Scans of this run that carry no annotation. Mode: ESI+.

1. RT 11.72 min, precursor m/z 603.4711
MZ <- c(117.094, 156.113, 162.131, 191.108, 197.973, 226.950, 265.959, 284.293, 291.188, 299.261, 313.273, 353.813, 363.936, 379.281, 401.936, 430.919, 439.127, 441.223, 476.308, 505.312, 565.471, 582.291, 586.444, 588.464, 589.590, 600.463, 601.442, 601.544)
intensity <- c(115, 113, 94, 107, 145, 235, 202, 103, 222, 109, 111, 94, 149, 103, 143, 157, 107, 107, 212, 118, 143, 103, 334, 107, 115, 208, 999, 97)

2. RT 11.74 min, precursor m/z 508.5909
MZ <- c(80.106, 158.965, 184.887, 226.951, 227.090, 228.100, 229.103, 231.140, 256.282, 257.302, 281.182, 304.896, 312.881, 343.199, 355.174, 377.300, 381.074, 385.309, 411.778, 428.371, 437.231, 441.292, 442.294, 487.171, 505.390, 506.275, 506.397, 506.452)
intensity <- c(328, 358, 381, 915, 694, 389, 397, 450, 343, 358, 343, 358, 404, 397, 343, 358, 343, 335, 343, 351, 465, 343, 480, 381, 854, 389, 999, 450)

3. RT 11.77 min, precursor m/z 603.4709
MZ <- c(154.059, 167.141, 171.111, 173.082, 175.075, 186.131, 191.177, 193.086, 226.276, 226.957, 267.178, 273.180, 291.193, 293.216, 294.947, 364.926, 401.261, 404.914, 439.899, 469.930, 503.359, 534.433, 569.354, 575.397, 599.880, 601.354, 601.444, 601.545)
intensity <- c(62, 54, 55, 65, 62, 71, 54, 58, 59, 119, 69, 62, 130, 55, 63, 63, 56, 54, 72, 72, 63, 67, 54, 55, 56, 103, 999, 132)

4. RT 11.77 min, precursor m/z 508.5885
MZ <- c(133.094, 158.974, 210.760, 226.951, 227.090, 228.102, 239.961, 254.289, 256.309, 270.310, 284.294, 304.896, 324.976, 326.858, 336.803, 371.168, 419.198, 421.214, 422.215, 433.076, 439.148, 463.397, 464.164, 475.926, 480.779, 506.397, 506.521, 506.579)
intensity <- c(282, 315, 342, 724, 335, 999, 295, 416, 302, 268, 604, 295, 315, 282, 275, 335, 282, 349, 275, 295, 295, 282, 302, 315, 322, 530, 422, 630)

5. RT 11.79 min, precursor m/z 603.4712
MZ <- c(137.136, 173.079, 216.932, 226.949, 227.124, 233.147, 291.193, 292.196, 300.964, 313.273, 318.098, 329.226, 329.996, 347.222, 419.320, 438.247, 439.915, 445.295, 469.939, 471.278, 498.900, 509.840, 558.375, 573.345, 575.375, 601.364, 601.446, 601.619)
intensity <- c(70, 66, 67, 100, 75, 72, 92, 64, 66, 75, 81, 75, 69, 107, 64, 83, 76, 75, 144, 85, 78, 70, 89, 78, 75, 157, 999, 97)

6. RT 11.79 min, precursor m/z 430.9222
MZ <- c(90.977, 158.967, 184.887, 199.029, 217.079, 226.951, 227.951, 228.948, 261.724, 264.138, 275.170, 320.853, 322.208, 334.771, 365.117, 375.218, 390.376, 411.269, 415.360, 428.226, 428.338, 428.371, 429.169, 429.236, 429.265, 429.315, 430.924)
intensity <- c(59, 133, 67, 64, 67, 999, 102, 58, 53, 58, 62, 39, 65, 71, 61, 61, 55, 80, 64, 68, 64, 55, 42, 61, 76, 161, 55)

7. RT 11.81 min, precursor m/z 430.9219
MZ <- c(90.974, 158.963, 165.088, 177.116, 226.950, 227.070, 227.092, 227.956, 294.939, 311.291, 320.862, 348.182, 361.165, 362.923, 363.169, 363.926, 415.249, 416.248, 417.008, 428.224, 428.254, 428.373, 428.724, 429.186, 429.244, 429.317)
intensity <- c(44, 262, 56, 67, 999, 52, 44, 116, 72, 48, 52, 48, 48, 78, 72, 59, 45, 60, 52, 112, 65, 49, 52, 45, 76, 157)

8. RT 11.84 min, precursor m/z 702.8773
MZ <- c(124.919, 158.964, 168.145, 226.950, 264.111, 320.862, 345.173, 362.418, 362.924, 401.924, 430.912, 449.323, 481.275, 483.806, 498.898, 518.377, 519.358, 551.340, 559.265, 566.887, 601.380, 631.498, 635.483, 657.544, 669.974, 698.987, 700.497, 700.558)
intensity <- c(91, 300, 85, 999, 87, 105, 87, 92, 326, 89, 910, 91, 87, 87, 191, 100, 126, 111, 124, 207, 89, 115, 287, 120, 92, 176, 141, 115)

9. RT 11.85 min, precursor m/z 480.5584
MZ <- c(149.024, 152.946, 171.134, 202.079, 242.923, 254.284, 256.263, 270.309, 282.320, 283.123, 283.267, 343.216, 343.965, 373.158, 379.024, 386.309, 413.718, 437.338, 438.468, 439.305, 440.419, 441.295, 441.356, 442.296, 464.514, 465.256, 466.515, 477.367)
intensity <- c(714, 558, 519, 467, 727, 623, 532, 519, 649, 519, 519, 519, 532, 480, 752, 532, 454, 571, 467, 584, 597, 934, 480, 999, 467, 597, 545, 740)

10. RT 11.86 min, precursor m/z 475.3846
MZ <- c(133.082, 137.061, 158.986, 189.124, 196.092, 200.951, 203.059, 205.123, 226.947, 339.188, 378.204, 397.344, 420.323, 431.338, 431.404, 472.428, 472.471, 473.310, 473.355, 473.395, 473.494)
intensity <- c(460, 438, 516, 730, 404, 471, 584, 393, 415, 427, 393, 651, 584, 471, 471, 629, 404, 438, 999, 909, 539)

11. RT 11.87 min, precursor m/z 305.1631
MZ <- c(264.051, 303.099, 303.141, 303.195, 305.159)
intensity <- c(61, 40, 140, 56, 999)

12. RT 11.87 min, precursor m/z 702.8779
MZ <- c(117.089, 158.963, 209.044, 226.950, 228.949, 265.957, 294.129, 324.011, 345.158, 347.329, 349.175, 362.923, 364.658, 375.253, 405.194, 430.914, 433.921, 473.363, 498.902, 533.390, 566.889, 619.291, 631.475, 635.223, 635.482, 638.397, 657.470, 699.487)
intensity <- c(97, 360, 119, 898, 148, 129, 123, 102, 133, 97, 114, 322, 99, 119, 112, 999, 95, 114, 142, 146, 203, 108, 95, 108, 290, 127, 99, 129)

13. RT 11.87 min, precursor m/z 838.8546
MZ <- c(158.963, 171.109, 217.105, 226.950, 228.954, 291.188, 294.946, 362.929, 396.024, 430.914, 431.921, 441.302, 467.152, 494.499, 499.914, 500.140, 515.442, 541.347, 566.886, 568.895, 634.885, 683.425, 698.986, 702.861, 770.848, 771.485, 772.515, 836.114)
intensity <- c(218, 90, 181, 999, 105, 88, 90, 238, 90, 253, 115, 296, 95, 105, 90, 90, 90, 103, 413, 142, 169, 107, 121, 341, 138, 197, 132, 90)

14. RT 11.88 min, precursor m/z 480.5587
MZ <- c(158.971, 164.917, 177.106, 209.030, 225.179, 227.196, 227.953, 228.234, 242.923, 256.261, 256.292, 299.192, 300.919, 353.794, 406.376, 438.460, 439.361, 440.398, 441.293, 442.273, 462.133, 463.469, 477.359, 478.388, 478.499, 478.537)
intensity <- c(758, 832, 684, 740, 758, 999, 666, 740, 648, 740, 832, 722, 832, 722, 684, 684, 777, 648, 592, 777, 684, 777, 666, 592, 777, 888)

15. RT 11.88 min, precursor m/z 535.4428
MZ <- c(113.097, 217.810, 227.954, 256.275, 260.217, 265.962, 282.320, 285.309, 307.791, 362.923, 389.374, 390.382, 409.311, 432.393, 451.398, 453.790, 456.793, 473.818, 483.537, 492.550, 494.531, 515.334, 520.575, 532.362, 532.532, 532.797, 533.340, 533.411)
intensity <- c(500, 422, 379, 396, 396, 870, 431, 413, 405, 379, 681, 465, 388, 431, 388, 612, 388, 491, 405, 500, 629, 405, 525, 758, 457, 396, 594, 999)

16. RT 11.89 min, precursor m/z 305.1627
MZ <- c(167.066, 200.104, 250.967, 259.078, 303.138, 303.192)
intensity <- c(473, 604, 762, 591, 841, 999)

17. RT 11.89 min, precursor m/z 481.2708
MZ <- c(109.070, 129.981, 146.116, 206.983, 215.134, 248.138, 253.281, 256.254, 270.280, 270.320, 323.152, 353.155, 369.310, 407.316, 412.231, 421.349, 436.383, 438.469, 440.668, 441.293, 444.793, 460.834, 464.524, 478.380, 478.409, 478.484, 478.530, 479.438)
intensity <- c(475, 621, 438, 500, 548, 572, 426, 451, 438, 426, 500, 438, 426, 426, 621, 463, 426, 865, 451, 999, 536, 451, 536, 414, 451, 475, 426, 877)

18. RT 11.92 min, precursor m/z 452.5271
MZ <- c(158.961, 226.250, 226.954, 251.163, 256.260, 256.302, 259.030, 282.954, 284.328, 319.240, 325.371, 385.181, 405.194, 405.246, 407.329, 408.332, 408.410, 409.334, 413.267, 426.344, 433.826, 442.330, 450.250, 450.519, 450.718)
intensity <- c(292, 251, 265, 353, 360, 435, 285, 299, 251, 258, 238, 224, 306, 218, 435, 999, 251, 265, 245, 333, 299, 374, 299, 251, 353)

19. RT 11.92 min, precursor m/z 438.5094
MZ <- c(155.180, 201.164, 315.171, 322.144, 322.856, 333.240, 334.968, 371.160, 373.167, 376.234, 379.100, 394.402, 396.418, 438.504)
intensity <- c(581, 357, 438, 357, 479, 398, 479, 826, 500, 459, 479, 398, 286, 999)

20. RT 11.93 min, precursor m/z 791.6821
MZ <- c(158.967, 184.893, 226.951, 294.933, 306.240, 313.182, 316.051, 345.279, 349.232, 352.887, 362.934, 407.328, 408.270, 408.332, 409.354, 425.340, 483.205, 515.895, 519.913, 520.607, 607.372, 610.924, 638.444, 660.827, 694.534, 788.436, 789.484, 789.551)
intensity <- c(50, 45, 119, 62, 39, 39, 40, 39, 40, 41, 91, 999, 60, 373, 81, 85, 42, 47, 53, 45, 44, 50, 54, 52, 48, 53, 54, 51)

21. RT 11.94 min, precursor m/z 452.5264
MZ <- c(125.113, 131.089, 147.996, 158.959, 207.947, 216.919, 217.083, 228.269, 256.296, 259.024, 261.020, 301.190, 313.167, 331.289, 383.250, 385.170, 400.729, 407.345, 408.331, 409.334, 413.255, 419.260, 420.361, 426.340, 435.238, 441.325, 450.353, 450.411)
intensity <- c(373, 313, 276, 321, 283, 298, 313, 537, 261, 306, 268, 388, 306, 313, 306, 566, 261, 283, 999, 604, 328, 268, 283, 574, 298, 335, 209, 261)

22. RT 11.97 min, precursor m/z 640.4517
MZ <- c(146.116, 150.044, 184.092, 203.142, 219.104, 226.952, 229.163, 253.113, 255.140, 295.226, 311.296, 318.209, 401.254, 456.397, 482.527, 500.897, 508.407, 520.588, 530.525, 569.231, 570.310, 595.472, 599.480, 637.367, 637.513, 637.684, 638.659, 638.760)
intensity <- c(610, 545, 610, 545, 558, 584, 675, 571, 662, 545, 922, 558, 532, 571, 584, 532, 922, 558, 571, 597, 532, 649, 701, 792, 766, 999, 999, 675)

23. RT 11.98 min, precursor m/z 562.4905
MZ <- c(155.091, 158.964, 207.101, 220.051, 226.952, 239.081, 294.935, 295.182, 320.333, 326.881, 328.874, 330.851, 362.926, 365.309, 430.360, 430.911, 450.402, 491.405, 498.360, 515.308, 559.384, 559.420, 559.521, 559.565, 560.394, 560.425, 560.566, 560.807)
intensity <- c(291, 969, 279, 297, 733, 266, 266, 273, 333, 279, 327, 382, 999, 273, 369, 866, 260, 642, 303, 273, 412, 485, 266, 781, 273, 485, 279, 297)

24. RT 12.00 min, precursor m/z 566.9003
MZ <- c(110.105, 156.985, 158.963, 183.785, 226.950, 259.027, 265.965, 284.298, 293.258, 294.939, 362.929, 363.937, 364.931, 393.332, 430.912, 488.412, 491.403, 492.416, 498.897, 510.563, 523.564, 547.343, 547.471, 549.827, 563.485, 564.485, 564.625, 565.380)
intensity <- c(84, 84, 315, 94, 917, 91, 170, 84, 97, 504, 791, 97, 91, 104, 999, 96, 162, 112, 96, 87, 89, 121, 94, 124, 213, 160, 96, 87)

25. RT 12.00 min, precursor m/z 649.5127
MZ <- c(158.965, 175.034, 191.177, 200.947, 208.102, 225.070, 226.958, 236.151, 243.178, 264.190, 281.182, 320.229, 362.933, 398.838, 407.276, 430.903, 435.320, 442.868, 450.224, 459.336, 463.342, 505.385, 538.370, 612.197, 646.504, 647.218, 647.430, 647.464)
intensity <- c(442, 295, 295, 262, 278, 262, 251, 273, 333, 262, 273, 273, 437, 262, 999, 344, 382, 306, 344, 251, 442, 284, 284, 289, 600, 284, 289, 524)

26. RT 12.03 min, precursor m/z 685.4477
MZ <- c(120.063, 142.100, 158.966, 200.994, 205.126, 207.144, 226.952, 243.178, 271.076, 290.180, 291.205, 299.058, 327.283, 364.384, 371.166, 413.286, 437.244, 467.028, 484.949, 496.280, 499.904, 515.243, 613.349, 614.347, 681.595, 683.298, 683.433, 683.601)
intensity <- c(99, 97, 107, 101, 105, 107, 168, 111, 105, 126, 107, 105, 93, 90, 99, 95, 95, 95, 105, 93, 99, 93, 99, 147, 93, 97, 999, 156)

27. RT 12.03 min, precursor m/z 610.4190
MZ <- c(77.100, 200.952, 221.088, 226.952, 253.033, 255.218, 261.068, 282.306, 327.103, 450.307, 450.354, 470.325, 478.330, 479.333, 480.340, 496.409, 507.302, 521.576, 550.351, 592.407, 593.403, 594.406, 606.890, 607.483, 607.890, 608.489, 608.631, 608.676)
intensity <- c(151, 287, 219, 193, 151, 171, 148, 148, 383, 164, 158, 155, 999, 361, 222, 158, 145, 200, 245, 158, 335, 161, 280, 219, 161, 193, 203, 148)

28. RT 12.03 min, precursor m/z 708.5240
MZ <- c(226.950, 253.147, 295.154, 307.103, 362.946, 430.898, 439.204, 440.217, 495.265, 495.584, 496.266, 497.275, 551.328, 552.324, 558.019, 559.275, 602.842, 607.394, 608.401, 619.296, 620.301, 633.311, 649.224, 663.451, 664.456, 665.466, 705.454, 705.522)
intensity <- c(280, 103, 85, 103, 117, 93, 321, 183, 999, 92, 304, 158, 546, 165, 90, 88, 86, 178, 114, 122, 110, 95, 93, 695, 456, 95, 100, 212)

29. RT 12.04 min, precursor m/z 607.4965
MZ <- c(147.082, 153.055, 158.963, 223.156, 226.949, 265.967, 267.132, 277.211, 279.226, 283.258, 291.123, 304.281, 336.927, 353.132, 478.326, 478.512, 479.330, 507.408, 521.580, 533.421, 550.348, 576.361, 592.407, 593.408, 604.482, 605.416, 605.434, 605.447)
intensity <- c(228, 259, 254, 259, 563, 269, 274, 233, 304, 243, 309, 243, 401, 243, 999, 249, 365, 238, 345, 264, 330, 233, 538, 299, 325, 563, 451, 766)

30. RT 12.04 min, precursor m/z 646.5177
MZ <- c(152.042, 159.119, 193.121, 226.947, 235.129, 236.129, 251.163, 303.254, 318.230, 319.219, 333.207, 374.255, 407.275, 408.272, 409.274, 421.280, 440.337, 450.333, 463.341, 475.405, 489.476, 504.659, 547.399, 548.402, 611.417, 628.020, 631.496, 644.392)
intensity <- c(193, 161, 149, 240, 999, 155, 243, 187, 152, 228, 158, 161, 398, 152, 155, 158, 145, 171, 145, 187, 149, 152, 613, 272, 149, 158, 218, 231)

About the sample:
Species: Cyanobacteria
Mass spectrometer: maXis
Preparation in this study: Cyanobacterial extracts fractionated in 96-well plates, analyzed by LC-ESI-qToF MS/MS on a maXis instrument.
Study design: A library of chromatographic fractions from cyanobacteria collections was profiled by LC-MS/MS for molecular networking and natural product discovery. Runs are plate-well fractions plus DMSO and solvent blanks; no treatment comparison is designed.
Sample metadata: method: LC-ESI-qToF MS/MS, maXis
Study: Cyanobacteria
